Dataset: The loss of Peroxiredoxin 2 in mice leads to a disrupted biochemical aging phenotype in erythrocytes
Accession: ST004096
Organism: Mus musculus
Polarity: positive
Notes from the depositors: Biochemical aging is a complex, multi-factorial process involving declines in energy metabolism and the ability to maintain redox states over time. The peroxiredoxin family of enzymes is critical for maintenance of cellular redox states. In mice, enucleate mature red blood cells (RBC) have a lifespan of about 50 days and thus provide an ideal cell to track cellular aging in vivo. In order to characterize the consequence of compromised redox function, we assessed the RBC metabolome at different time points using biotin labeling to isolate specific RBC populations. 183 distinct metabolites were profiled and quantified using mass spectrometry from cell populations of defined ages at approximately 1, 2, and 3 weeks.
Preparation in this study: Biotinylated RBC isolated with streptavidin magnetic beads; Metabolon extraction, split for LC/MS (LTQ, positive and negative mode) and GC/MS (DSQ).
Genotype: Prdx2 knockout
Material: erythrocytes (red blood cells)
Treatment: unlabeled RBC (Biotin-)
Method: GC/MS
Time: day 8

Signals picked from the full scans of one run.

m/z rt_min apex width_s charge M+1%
147.1 10.74 9.1e5 1 1 16
72.2 10.74 3.6e5 1 - -
73.0 10.74 5.7e6 1 1 8
174.2 10.74 3.5e6 1 1 17
156.2 10.74 1.7e6 1 1 11
128.1 10.74 8.5e5 1 - -
230.2 10.74 6.6e5 1 1 20
59.1 10.74 4.7e5 1 - -
228.2 10.74 4.4e5 1 - -
200.2 10.74 4.1e5 1 - -
155.3 10.74 3.9e5 1 - -
71.9 10.74 3.6e5 2 - -
130.1 10.74 3.4e5 1 - -
86.1 10.74 3.4e5 1 - -
217.1 11.13 5.5e5 1 1 14
73.1 11.13 4.3e5 3 - -
128.8 11.36 3.4e5 2 - -
73.0 11.36 2.4e6 1 - -
313.2 11.36 1.6e6 1 1 18
117.1 11.36 1.4e6 2 1 11
75.0 11.36 1.4e6 1 1 7
129.1 11.36 8.2e5 1 1 13
145.1 11.36 5.7e5 1 - -
132.1 11.36 4.6e5 2 - -
72.4 11.36 4.4e5 2 - -
55.1 11.36 3.8e5 1 - -
117.0 11.37 1.5e6 2 1 10
74.1 11.37 3.5e5 1 - -
73.1 11.55 4.1e6 1 1 9
217.1 11.55 2.8e6 1 1 21
305.2 11.55 2.4e6 1 1 27
147.1 11.55 1.9e6 1 1 20
318.2 11.55 1.3e6 1 1 36
191.1 11.55 1.0e6 1 1 22
204.1 11.55 7.8e5 1 1 22
265.2 11.55 4.6e5 1 1 18
129.1 11.55 4.0e5 1 - -
72.2 11.55 4.0e5 1 - -
274.3 11.62 7.6e5 1 1 23
57.1 11.62 5.1e5 1 - -
133.2 11.62 4.3e5 1 - -
55.1 11.62 3.6e5 1 - -
92.1 11.63 4.4e6 1 1 8
91.1 11.63 2.9e6 1 - -
105.1 11.63 4.4e5 1 - -
299.1 11.93 1.6e6 1 1 27
211.0 11.93 8.4e5 1 1 17
297.1 11.93 6.0e5 1 - -
387.2 11.93 3.3e5 1 - -
73.0 11.93 1.5e6 1 - -
73.0 12.02 1.3e6 2 - -
147.1 12.02 4.8e5 2 1 20
75.0 12.07 8.0e5 1 1 7
117.1 12.07 4.2e5 1 1 14
341.3 12.16 7.8e5 1 1 25
73.1 12.16 1.6e6 1 - -
117.1 12.16 1.1e6 1 1 10
75.0 12.16 7.7e5 1 - -
132.1 12.16 3.8e5 1 - -
145.1 12.16 3.7e5 1 - -
129.2 12.16 3.6e5 1 - -
92.1 12.41 3.5e6 1 1 12
91.1 12.41 2.8e6 1 - -
302.3 12.41 6.0e5 1 1 21
57.1 12.41 4.6e5 1 - -
55.1 12.41 3.7e5 1 - -
133.2 12.41 3.4e5 1 1 18
204.3 12.51 3.3e5 1 - -
75.0 12.60 4.8e5 1 - -
258.2 12.63 9.9e5 1 - -
245.2 12.86 5.8e5 1 1 19
73.0 12.86 1.2e6 1 1 11
147.1 12.86 5.4e5 2 1 19
206.7 12.97 3.8e5 1 - -
92.1 13.07 4.7e6 1 1 10
91.1 13.07 2.9e6 1 - -
330.4 13.07 5.6e5 1 1 21
57.2 13.07 5.4e5 1 - -
55.1 13.07 4.6e5 1 - -
105.1 13.07 4.0e5 1 - -
71.0 13.07 3.9e5 1 - -
133.1 13.07 3.9e5 1 - -
73.0 13.38 1.7e6 2 1 13
281.1 14.04 4.7e5 24 - -
206.3 14.15 3.6e5 2 - -
72.4 14.24 3.9e5 1 - -
206.3 14.49 5.8e5 2 - -
72.5 14.62 1.0e6 1 - -
133.1 14.66 7.5e5 2 - -
119.1 14.66 4.1e5 1 - -
72.1 14.71 5.0e5 2 - -
464.5 14.71 3.8e5 1 1 43
333.4 14.72 1.8e6 1 1 28
374.4 14.72 1.7e6 1 1 31
359.4 14.72 1.5e6 1 1 29
373.5 14.72 9.9e5 1 - -
113.1 14.72 7.6e5 2 - -
221.2 14.72 5.0e5 2 - -
131.1 14.72 4.2e6 2 - -
151.2 14.72 1.2e6 2 - -
125.2 14.72 1.1e6 2 - -
76.1 14.72 1.1e6 2 - -
261.3 14.72 8.7e5 2 1 20
165.2 14.72 8.7e5 2 - -
150.2 14.72 8.4e5 2 - -
124.2 14.72 8.0e5 2 - -
164.2 14.72 7.0e5 2 - -
126.1 14.72 5.9e5 2 - -
332.4 14.72 5.7e5 2 - -
136.2 14.72 5.5e5 2 - -
166.2 14.72 5.3e5 2 - -
112.2 14.72 5.1e5 1 - -
204.3 14.72 4.7e5 2 - -
139.2 14.72 4.7e5 1 - -
358.5 14.72 4.7e5 1 - -
153.2 14.72 4.4e5 2 - -
152.2 14.72 4.3e5 2 - -
99.1 14.72 4.1e5 2 - -
220.3 14.72 4.1e5 2 - -
372.8 14.72 4.0e5 1 - -
167.2 14.72 3.9e5 2 - -
343.3 14.72 3.6e5 1 1 26
178.2 14.72 3.5e5 2 - -
138.2 14.72 3.5e5 2 - -
260.3 14.72 5.2e5 2 - -
218.3 14.72 4.5e5 2 - -
353.3 14.73 4.7e6 1 1 27
128.3 14.73 2.5e6 2 - -
275.3 14.73 1.4e6 2 1 23
111.1 14.73 1.2e6 2 - -
94.1 14.73 1.1e6 2 - -
327.0 14.73 1.1e6 2 - -
148.2 14.73 1.1e6 2 - -
367.5 14.73 1.1e6 1 - -
443.4 14.73 1.0e6 1 1 46
127.6 14.73 1.0e6 2 - -
191.2 14.73 9.6e5 2 - -
219.3 14.73 9.4e5 2 - -
158.2 14.73 9.1e5 2 - -
233.3 14.73 9.1e5 2 - -
56.2 14.73 8.9e5 2 - -
189.3 14.73 8.8e5 2 - -
127.1 14.73 8.3e5 2 - -
193.2 14.73 8.1e5 2 - -
177.2 14.73 7.9e5 2 - -
205.3 14.73 7.8e5 2 - -
206.3 14.73 7.6e5 4 - -
137.2 14.73 7.2e5 2 - -
185.2 14.73 7.0e5 1 - -
162.2 14.73 6.7e5 2 - -
274.4 14.73 6.6e5 2 - -
259.3 14.73 6.4e5 2 - -
366.6 14.73 5.3e5 1 - -
172.2 14.73 5.1e5 1 - -
78.2 14.73 4.9e5 1 - -
68.1 14.73 4.9e5 2 - -
190.3 14.73 4.5e5 2 - -
156.1 14.73 4.4e5 1 - -
176.2 14.73 4.0e5 2 - -
54.2 14.73 3.9e5 1 - -
234.3 14.73 3.3e5 2 - -
352.1 14.73 3.3e5 1 - -
73.0 14.73 1.5e7 1 1 13
129.1 14.73 1.3e7 1 - -
329.4 14.73 1.1e7 1 1 25
75.0 14.73 7.8e6 1 - -
95.1 14.73 6.9e6 1 1 11
368.4 14.73 6.2e6 1 1 30
121.1 14.73 5.6e6 1 1 17
57.1 14.73 5.5e6 1 1 7
119.1 14.73 5.5e6 1 - -
69.1 14.73 5.5e6 1 - -
107.1 14.73 5.4e6 1 - -
55.1 14.73 5.4e6 1 - -
145.1 14.73 4.7e6 1 - -
105.1 14.73 4.5e6 1 - -
81.1 14.73 4.1e6 1 - -
93.1 14.73 4.1e6 1 - -
71.1 14.73 4.0e6 1 - -
133.1 14.73 3.5e6 1 - -
147.1 14.73 3.5e6 1 - -
91.1 14.73 3.4e6 1 - -
159.2 14.73 3.4e6 1 - -
328.4 14.73 3.3e6 1 - -
109.1 14.73 3.3e6 1 - -
120.1 14.73 3.2e6 1 - -
130.1 14.73 3.0e6 1 - -
67.1 14.73 2.9e6 1 - -
143.1 14.73 2.8e6 1 - -
213.2 14.73 2.6e6 1 - -
247.3 14.73 2.5e6 2 1 20
79.1 14.73 2.4e6 1 - -
160.2 14.73 2.4e6 1 - -
161.2 14.73 2.4e6 1 - -
135.2 14.73 2.3e6 1 - -
117.1 14.73 2.2e6 1 - -
83.1 14.73 2.1e6 1 - -
255.3 14.73 2.1e6 1 1 28
458.4 14.73 1.8e6 1 1 39
146.2 14.73 1.8e6 2 - -
149.2 14.73 1.8e6 2 - -
123.2 14.73 1.7e6 2 - -
163.2 14.73 1.7e6 2 - -
173.2 14.73 1.7e6 1 - -
203.2 14.73 1.6e6 1 - -
118.1 14.73 1.5e6 2 - -
144.2 14.73 1.4e6 1 - -
108.2 14.73 1.4e6 2 - -
132.2 14.73 1.4e6 2 - -
157.1 14.73 1.4e6 1 - -
106.2 14.73 1.4e6 1 - -
327.5 14.73 1.4e6 1 - -
199.2 14.73 1.2e6 1 - -
175.2 14.73 1.2e6 1 - -
77.1 14.73 1.1e6 1 - -
217.2 14.73 1.1e6 1 - -
92.1 14.73 1.0e6 1 - -
134.2 14.73 1.0e6 2 - -
215.3 14.73 9.3e5 1 - -
155.1 14.73 9.2e5 1 - -
201.3 14.73 9.2e5 1 - -
70.1 14.73 8.9e5 2 - -
301.3 14.73 8.7e5 1 1 28
326.2 14.73 8.5e5 1 - -
171.2 14.73 8.4e5 1 - -
174.2 14.73 7.9e5 1 - -
80.1 14.73 7.7e5 1 - -
214.3 14.73 7.6e5 1 - -
85.2 14.73 7.5e5 2 - -
187.2 14.73 7.4e5 1 - -
197.2 14.73 7.3e5 1 - -
142.2 14.73 7.2e5 1 - -
116.2 14.73 7.2e5 1 - -
110.1 14.73 7.0e5 2 - -
245.4 14.73 6.8e5 1 - -
115.2 14.73 6.6e5 1 - -
186.3 14.73 6.1e5 1 - -
246.4 14.73 6.1e5 2 - -
200.3 14.73 6.0e5 1 - -
340.4 14.73 5.9e5 1 - -
325.1 14.73 5.9e5 2 - -
82.1 14.73 5.8e5 2 - -
179.2 14.73 5.6e5 2 - -
229.2 14.73 5.5e5 1 - -
103.0 14.73 5.3e5 1 - -
196.2 14.73 5.3e5 1 - -
273.3 14.73 5.2e5 2 - -
181.2 14.73 4.8e5 2 - -
339.4 14.73 4.7e5 1 - -
227.2 14.73 4.6e5 1 - -
183.2 14.73 4.6e5 1 - -
254.2 14.73 4.4e5 2 - -
141.2 14.73 4.4e5 1 - -
61.1 14.73 4.3e5 1 - -
53.1 14.73 4.3e5 1 - -
101.0 14.73 4.3e5 1 - -
169.2 14.73 4.2e5 1 - -
66.3 14.73 4.2e5 1 - -
104.1 14.73 4.1e5 2 - -
188.3 14.73 4.0e5 1 - -
228.2 14.73 3.9e5 1 - -
216.3 14.73 3.9e5 1 - -
283.2 14.73 3.9e5 1 - -
198.2 14.73 3.8e5 1 - -
195.2 14.73 3.5e5 1 - -
89.1 14.73 3.5e5 1 - -
192.3 14.73 3.5e5 2 - -
241.2 14.73 3.3e5 1 - -
72.4 14.86 4.0e5 3 - -
281.1 14.92 1.1e6 45 - -
72.3 15.01 3.7e5 3 - -
206.4 15.09 5.4e5 6 - -
206.1 15.24 3.5e5 7 - -
72.4 15.32 3.5e5 3 - -
146.7 15.33 3.9e5 1 - -
206.2 15.41 3.9e5 7 - -
96.1 15.41 3.6e5 6 - -
280.6 15.44 3.8e5 2 - -
206.5 15.48 5.9e5 2 - -
206.4 15.86 5.1e5 2 - -
206.2 15.93 5.3e5 3 - -
72.4 16.03 3.9e5 2 - -
206.3 16.04 3.9e5 2 - -
206.0 16.26 4.2e5 2 - -
206.3 16.28 4.8e5 6 - -
311.3 16.40 8.7e5 1 - -
72.4 16.42 5.1e5 2 - -
206.3 16.45 4.8e5 2 - -
206.3 16.56 5.3e5 2 - -
72.4 16.66 4.0e5 2 - -
340.7 16.82 4.3e5 2 - -
206.4 16.99 5.3e5 3 - -
72.4 17.09 3.8e5 2 - -
280.4 17.18 3.5e5 1 - -
206.1 17.32 3.7e5 2 - -
280.6 17.36 3.5e5 2 - -
311.3 17.42 4.4e5 2 1 23
206.2 17.47 5.0e5 2 - -
206.1 17.79 3.6e5 1 - -
206.4 17.89 6.8e5 5 - -
